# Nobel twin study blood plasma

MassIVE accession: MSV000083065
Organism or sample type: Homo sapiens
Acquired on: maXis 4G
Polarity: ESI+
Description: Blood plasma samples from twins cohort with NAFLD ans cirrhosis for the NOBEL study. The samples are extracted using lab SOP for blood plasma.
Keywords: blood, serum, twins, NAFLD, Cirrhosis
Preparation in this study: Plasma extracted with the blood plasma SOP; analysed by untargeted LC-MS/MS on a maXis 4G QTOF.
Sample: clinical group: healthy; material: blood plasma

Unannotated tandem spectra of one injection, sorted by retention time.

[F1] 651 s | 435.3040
Mass,I
121.0641,21
124.9966,19
175.0314,17
184.0737,100
185.0855,31
197.0159,20
211.0818,19
229.0385,19
231.9288,21
255.0121,19
264.2787,18
276.1184,30
283.9702,18
298.9100,20
390.2833,22
425.2916,21
426.2974,20
432.4435,18

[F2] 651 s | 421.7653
Mass,I
87.0988,28
97.1048,25
141.0927,30
161.0052,26
163.0179,37
167.1461,27
174.9830,28
184.0761,100
217.0388,29
256.0202,41
258.0083,26
259.2444,28
321.1512,30
337.1686,96
338.1734,38
356.2005,27
389.8259,35
399.2982,25

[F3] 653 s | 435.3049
Mass,I
133.9333,17
141.9966,16
146.9815,18
173.0263,18
184.0760,100
211.0827,20
243.0806,19
251.1239,29
264.2666,17
373.3060,19
390.2276,16
398.2589,19
415.3543,18
424.3000,16
425.2811,16
427.2971,17
433.2572,69
435.3042,36

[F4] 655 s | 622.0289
Mass,I
125.9915,3
174.9651,3
174.9804,3
204.9649,3
232.9193,3
245.9355,4
248.9181,3
267.9414,3
269.9445,6
274.9323,3
287.9447,3
289.9488,4
369.6982,3
413.9671,4
476.0001,3
477.9893,3
540.0026,11
622.0273,100

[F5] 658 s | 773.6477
Mass,I
86.0970,5
98.9848,3
124.9991,17
130.9966,3
184.0394,4
184.0743,100
190.9039,4
275.8387,3
283.0942,3
385.1586,4
454.7138,3
600.6827,3
694.0026,3
697.5435,3
736.0296,4
754.5486,7
770.6111,10
771.6378,3

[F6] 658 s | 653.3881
Mass,I
126.0646,8
189.0044,8
217.0375,11
245.9248,10
263.2604,11
266.2925,8
287.0895,8
291.1966,8
359.1618,9
391.1647,9
419.6707,9
423.7336,8
454.1837,9
476.7096,9
505.0087,8
651.4020,15
651.6636,10
653.3938,100

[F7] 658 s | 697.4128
Mass,I
118.0864,13
123.0840,16
124.9991,13
184.0725,83
216.8351,17
269.0024,12
332.7229,13
337.1757,16
351.1286,14
378.8840,16
414.8303,20
473.6724,16
498.6602,12
619.5887,14
620.1937,14
625.3193,17
630.6021,12
697.4170,100

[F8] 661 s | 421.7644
Mass,I
163.0060,68
176.9947,40
181.0518,42
184.0732,61
199.0503,43
235.0996,42
238.0478,44
238.9159,39
239.0609,39
240.1100,43
283.0996,41
325.7916,39
335.1241,45
337.1699,100
338.1682,66
358.2072,48
374.8451,39
412.2812,46

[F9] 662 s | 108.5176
Mass,I
79.0019,24
84.0092,23
88.0007,20
89.0018,24
96.9364,27
97.0089,80
98.0110,67
105.0159,23
106.0137,100
107.0123,69

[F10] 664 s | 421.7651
Mass,I
92.0589,32
148.0033,26
163.0151,36
179.0721,41
181.0244,32
184.0818,66
187.9974,32
197.0374,28
213.0198,29
236.0978,32
237.1113,31
251.1233,30
262.0219,26
303.2843,30
337.1688,100
355.1340,30
378.2281,26
396.0273,29

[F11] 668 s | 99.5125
Mass,I
78.9981,14
79.9982,3
83.9998,4
88.0049,69
89.0023,31
93.0022,6
97.0096,100
98.0068,24

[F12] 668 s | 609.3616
Mass,I
209.0874,13
219.0002,11
253.0791,10
254.1477,12
264.2696,11
281.9988,13
299.2733,11
323.3108,11
327.2725,10
331.3135,11
506.3429,14
510.6662,10
528.1633,11
534.2020,12
560.4854,13
561.1419,13
606.4836,10
609.3606,100

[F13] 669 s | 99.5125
Mass,I
76.9360,2
78.9994,19
83.9962,3
88.0044,50
89.0019,11
93.0019,5
97.0097,100
98.0072,30

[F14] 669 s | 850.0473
Mass,I
123.0396,5
175.9958,5
184.0751,84
185.0715,5
245.9337,12
253.9816,6
280.9957,6
299.9256,19
315.9430,7
440.9923,5
471.9576,6
491.9585,5
542.6649,6
655.9712,10
675.0807,5
808.0007,100
809.0034,27
850.0489,22

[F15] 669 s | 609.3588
Mass,I
123.0799,16
167.0907,13
185.0731,11
203.1027,14
209.0757,12
227.0503,10
247.0413,14
254.8712,14
287.8515,11
329.1748,13
339.1621,12
385.7941,11
420.8022,11
429.8310,14
502.6588,14
506.3522,17
566.0562,11
609.3654,100

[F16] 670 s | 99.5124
Mass,I
78.9974,7
83.9961,3
87.0091,2
87.9659,2
88.0040,92
89.0014,14
92.9994,2
96.0078,3
96.9320,4
97.0103,100
98.0064,29

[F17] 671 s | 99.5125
Mass,I
78.9986,15
83.9978,4
88.0046,70
89.0010,15
97.0098,100
98.0079,30

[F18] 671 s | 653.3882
Mass,I
117.0899,10
158.9733,9
159.0455,10
170.9962,10
199.0010,16
203.0081,11
212.0025,9
227.1053,9
231.0238,10
289.0903,13
453.0358,9
510.3202,9
512.1186,9
532.6410,9
581.8780,9
629.2079,9
651.3448,9
653.3868,100

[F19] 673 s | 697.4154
Mass,I
132.9944,25
184.0701,32
248.7963,17
278.8475,19
281.1285,17
283.0666,17
315.3090,18
337.2821,17
344.9786,16
395.7303,16
398.1993,16
441.2113,15
572.2682,22
585.5567,17
602.1720,17
610.6049,19
694.7112,20
697.4089,100

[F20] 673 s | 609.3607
Mass,I
171.9955,15
209.0143,13
216.9805,9
219.9863,9
221.8369,11
271.1192,10
283.0835,12
290.8734,9
296.8817,9
337.1597,22
340.1556,10
351.7178,11
371.1042,18
434.2670,10
560.0753,10
560.6636,9
607.4310,9
609.3573,100

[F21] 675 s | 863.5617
Mass,I
99.1199,15
171.0134,10
184.0757,100
185.0691,17
187.1493,11
206.9247,10
252.2649,10
285.8456,10
309.1689,12
389.3040,12
473.7021,10
498.0004,16
603.5364,34
604.5308,28
645.3495,12
782.2936,10
848.5629,11
859.5773,14

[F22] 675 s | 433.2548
Mass,I
86.0966,41
97.0976,19
104.1060,18
117.9532,19
124.9983,19
145.0279,21
151.1532,22
154.0303,18
174.9921,22
184.0775,100
228.9985,17
247.0895,18
267.0825,35
269.9261,27
397.2552,19
400.2711,20
426.3024,24
433.2600,50

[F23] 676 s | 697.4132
Mass,I
117.9586,14
135.0817,15
139.1503,13
184.0739,30
185.0743,13
248.9332,11
256.9107,16
267.7943,12
334.8285,15
380.9224,13
428.7509,12
514.8004,13
577.7952,14
585.5039,13
607.5446,13
641.1961,20
656.2002,12
697.4104,100

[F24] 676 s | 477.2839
Mass,I
97.0263,17
119.0863,17
127.0751,13
133.0607,13
176.9537,22
184.0861,15
189.0330,15
205.0148,19
215.0473,15
242.1477,15
255.0041,16
257.1545,14
272.9845,17
420.2336,14
436.3035,16
437.8284,19
466.2328,14
477.2843,100

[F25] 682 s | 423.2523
Mass,I
160.9729,30
163.0164,32
172.9881,39
173.0068,33
174.9894,38
184.0746,30
190.9993,31
193.0219,30
199.0020,42
223.0993,49
338.1752,41
341.1967,40
359.2059,74
361.2079,61
377.2311,82
379.2145,50
395.2281,100
400.2377,56

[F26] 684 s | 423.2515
Mass,I
86.0949,19
137.0568,13
174.9917,29
184.0741,29
199.0325,12
225.0461,18
337.1644,16
341.2092,15
359.2097,78
360.2207,16
361.2039,36
362.2122,12
377.2246,85
378.2225,15
379.2093,19
395.2310,100
397.2260,56
400.2350,20

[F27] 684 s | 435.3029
Mass,I
106.0708,15
124.9990,19
158.0299,15
165.0897,16
180.0947,16
184.0760,100
185.0253,19
191.0358,18
192.0079,18
206.0442,15
238.8751,16
256.0217,16
375.2933,18
406.7346,15
426.8001,16
433.2572,21
433.2975,20
435.3087,17

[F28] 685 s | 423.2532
Mass,I
104.1083,18
174.9910,45
176.9904,22
184.0730,45
187.0275,19
189.0047,31
205.0319,20
213.0565,20
227.0334,18
337.1693,53
341.2092,19
359.2117,52
361.2099,23
377.2204,95
379.2028,22
395.2303,100
396.2323,23
400.2299,49

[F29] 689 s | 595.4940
Mass,I
105.0724,21
173.1296,25
184.0730,33
187.1395,22
279.2296,27
357.0656,32
391.3615,24
428.2931,27
435.3008,24
435.3577,22
445.3698,22
477.3908,20
479.3323,23
542.4646,22
559.4761,51
577.4865,100
578.4790,59
579.5071,22

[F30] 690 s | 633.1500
Mass,I
94.0283,3
115.9679,5
121.1012,5
129.0648,4
226.0404,5
266.0177,6
299.0695,5
356.0719,5
357.0709,4
371.1070,5
373.0999,9
493.5175,4
494.9495,4
507.3832,5
533.6742,5
603.2778,5
630.5978,5
633.1501,100

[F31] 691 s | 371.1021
Mass,I
91.0581,20
95.0149,23
149.0440,15
236.2294,10
250.9682,15
264.2716,13
266.9976,13
285.0274,11
300.0640,11
311.2709,10
331.3035,100
332.3232,12
338.2657,13
349.3121,12
355.0128,15
355.0723,43
356.0640,13
357.0651,11

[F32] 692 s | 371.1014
Mass,I
77.0052,10
95.0170,23
99.0613,16
167.0552,12
169.0524,10
184.0753,15
267.0043,20
268.9926,10
299.0973,11
313.2926,22
329.2887,11
331.3023,100
332.3030,15
350.2772,13
352.7874,12
355.0734,65
356.0560,14
357.0616,13

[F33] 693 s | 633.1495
Mass,I
87.0437,7
121.0628,7
122.9762,8
123.0847,12
140.9832,8
179.0411,7
207.0360,7
209.1192,7
226.0402,11
371.1021,7
392.3781,7
415.3257,8
429.3789,10
471.1375,7
513.3578,8
557.5132,7
631.5745,9
633.1512,100

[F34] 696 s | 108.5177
Mass,I
78.9986,11
87.1181,5
88.0046,36
89.0046,15
89.9498,11
97.0093,100
97.9512,6
98.0137,31
98.9645,9
100.0077,6
105.9915,13
106.0140,27
107.0127,12

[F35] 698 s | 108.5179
Mass,I
78.0044,10
87.0092,13
88.0064,29
89.9069,11
96.0076,15
97.0101,79
98.0135,46
98.1105,11
98.9624,8
106.0164,100
107.0109,12

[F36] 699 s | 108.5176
Mass,I
75.9507,20
83.9965,20
88.0049,55
92.9511,22
97.0094,100
98.0110,31
101.0325,16
106.0135,50
107.0124,42

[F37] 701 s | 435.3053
Mass,I
95.0854,20
109.0452,18
125.0008,64
133.0931,27
154.9639,34
158.0178,18
166.0653,35
167.0161,29
184.0737,100
189.0091,17
229.0390,20
240.0002,19
279.0916,22
315.0825,24
356.9579,23
406.7429,21
407.2605,26
433.2606,64

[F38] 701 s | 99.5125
Mass,I
78.9989,17
79.9971,7
83.9971,2
85.9489,3
87.9534,2
88.0041,41
89.0017,16
93.0028,4
96.9757,3
97.0094,100
98.0065,26

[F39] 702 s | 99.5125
Mass,I
76.9344,3
78.9994,14
84.9456,5
88.0044,58
89.0032,21
93.0034,5
95.0252,5
97.0097,100
98.0083,25

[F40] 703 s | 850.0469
Mass,I
86.0946,5
124.9977,13
175.9824,6
184.0743,65
227.9269,5
250.2535,6
256.9659,5
267.2411,5
317.9494,8
339.9447,5
359.9525,6
377.3530,7
522.5760,5
675.9803,8
808.0035,100
809.0008,19
830.5649,7
850.0389,10

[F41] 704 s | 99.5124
Mass,I
78.9978,4
88.0038,67
88.9998,3
90.9714,2
93.9108,2
97.0096,100
97.0513,2
98.0067,17

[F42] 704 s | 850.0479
Mass,I
86.0967,4
125.0010,4
153.0026,4
175.9930,7
184.0731,44
184.1057,4
227.9275,4
247.9280,4
299.9267,5
411.9351,5
474.9532,4
675.9792,10
808.0015,100
809.0001,15
810.0039,5
831.5793,4
846.5929,6
850.0413,9

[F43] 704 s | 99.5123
Mass,I
78.9991,13
83.9976,9
88.0043,63
89.0018,7
97.0093,100
98.0081,13

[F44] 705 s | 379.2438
Mass,I
125.0013,13
182.9189,6
184.0748,100
185.0725,12
209.0604,6
220.2083,5
234.0777,5
236.2414,6
236.9854,7
246.2210,8
251.1331,14
262.2550,8
264.2708,6
272.9929,6
273.1153,7
275.9940,7
318.1712,6
371.2337,9

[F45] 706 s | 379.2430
Mass,I
102.0897,7
167.0393,8
184.0744,100
185.0748,9
220.2033,12
231.9372,10
234.0797,7
236.2364,17
251.1291,14
252.1268,9
263.2616,12
264.2670,19
300.0969,7
319.1726,12
370.2403,14
370.6880,9
371.2441,11
379.2420,30

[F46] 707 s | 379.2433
Mass,I
86.0964,19
124.9999,11
184.0741,100
185.0735,10
186.0754,6
236.2393,5
251.1227,19
252.1223,4
253.1239,5
258.1758,6
260.2354,6
261.1022,5
275.9887,8
318.1453,10
320.1652,4
370.2380,13
370.7321,8
379.2409,16

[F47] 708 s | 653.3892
Mass,I
97.0997,10
101.0573,10
115.0745,8
140.0432,15
181.0123,8
211.0963,8
265.1379,9
280.8992,11
331.1381,9
375.2023,9
386.0260,10
390.1859,9
391.2034,10
541.0961,10
605.6692,9
625.9583,8
629.0175,8
653.3885,100

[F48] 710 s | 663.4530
Mass,I
138.9790,18
184.0763,69
327.0840,19
383.1345,61
383.9274,18
427.6738,17
439.2040,86
444.7556,18
483.3246,17
488.5819,18
495.2635,98
551.3347,53
552.3300,33
607.3935,78
608.4045,16
629.4930,19
637.1446,19
663.4592,100

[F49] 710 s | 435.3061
Mass,I
125.0010,11
134.9588,9
170.9967,8
184.0741,100
185.0149,9
189.0061,9
194.9912,8
220.1668,9
264.2794,11
265.0768,9
267.0924,12
288.8076,8
302.1934,8
375.2324,10
424.3022,17
425.2832,10
433.2574,44
435.3062,34

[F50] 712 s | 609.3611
Mass,I
83.0221,9
125.0940,9
126.9781,8
143.0038,9
172.9915,8
184.0749,12
184.8916,8
200.8125,9
209.0867,11
227.9064,10
262.0330,9
269.0564,9
271.1302,9
304.0498,9
336.1121,10
403.1877,17
517.3438,8
609.3687,100

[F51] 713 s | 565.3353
Mass,I
97.1018,5
190.8987,7
260.2414,9
266.1043,5
266.8392,8
278.0264,8
283.2867,6
285.2125,7
310.3147,5
369.7465,5
410.1998,6
419.4156,6
454.3004,6
474.3470,6
484.6590,5
506.3259,7
528.5025,7
565.3383,100

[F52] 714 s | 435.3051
Mass,I
115.1102,11
125.0021,19
164.9854,11
167.0381,13
180.9792,10
184.0743,100
217.0410,18
264.2677,33
361.1665,12
362.1791,12
415.3671,11
424.2917,22
425.7975,16
426.3012,16
427.3010,12
433.2116,13
433.2544,24
435.2994,31

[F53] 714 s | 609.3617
Mass,I
109.1002,6
113.0569,9
151.0726,7
151.1483,11
171.1213,6
185.0059,7
211.0194,6
228.8807,9
246.2285,8
257.0067,7
351.9385,8
355.0689,7
399.1706,6
480.3421,9
510.2794,6
531.4547,7
552.4605,7
609.3607,100

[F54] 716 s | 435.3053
Mass,I
125.0001,13
152.9798,11
184.0738,100
193.0211,8
213.0425,10
229.0389,10
240.1010,12
249.2282,8
258.0033,9
261.1217,10
264.2688,13
293.1510,10
424.2930,14
426.3271,15
433.1277,8
433.2559,19
433.3151,16
435.3050,34

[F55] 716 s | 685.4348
Mass,I
93.0688,5
102.0939,6
121.0157,7
137.0109,6
184.0714,6
198.9497,7
217.0184,6
225.1178,7
229.9156,7
243.9471,6
343.2245,6
355.0771,7
582.1220,5
599.9420,5
606.2499,6
653.8340,6
683.4231,7
685.4331,100

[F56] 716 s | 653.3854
Mass,I
104.1073,10
123.1112,12
165.0765,13
184.0665,17
205.0524,11
227.0860,19
273.0736,14
281.2374,11
289.0140,13
337.1383,11
375.1836,17
390.1930,13
391.1970,40
392.1980,12
394.8150,11
452.7263,11
498.9320,13
653.3799,100

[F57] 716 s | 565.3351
Mass,I
97.0667,7
135.9247,7
150.9567,8
153.0220,7
153.0933,8
181.0817,7
223.9464,10
266.0507,8
283.2689,9
284.2900,8
287.1480,10
318.9935,10
338.9879,9
419.7915,8
497.2083,9
542.9786,8
563.3549,8
565.3374,100

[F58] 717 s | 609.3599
Mass,I
86.0949,8
97.0653,6
104.0988,5
133.0273,6
184.0730,12
215.0878,6
221.0892,5
227.2041,5
243.9327,5
253.8082,6
267.9374,7
293.2492,8
550.7125,6
553.4498,6
565.1350,7
575.1343,7
604.1104,5
609.3611,100

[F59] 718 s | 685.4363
Mass,I
125.1339,10
184.0735,21
199.0068,9
250.2561,8
297.0446,8
328.8723,9
337.6967,10
352.1691,7
355.0671,7
391.2049,9
427.8845,8
512.9742,9
523.0659,8
528.8497,8
584.6850,11
615.0645,8
683.4135,8
685.4401,100

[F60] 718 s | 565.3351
Mass,I
95.0853,9
131.0296,11
171.0328,11
197.9863,10
205.1205,11
209.0103,9
213.0084,10
254.8545,14
280.2346,12
299.1226,9
329.9955,13
418.7134,13
423.0775,12
477.8672,13
480.7577,9
562.3854,12
562.5054,16
565.3326,100
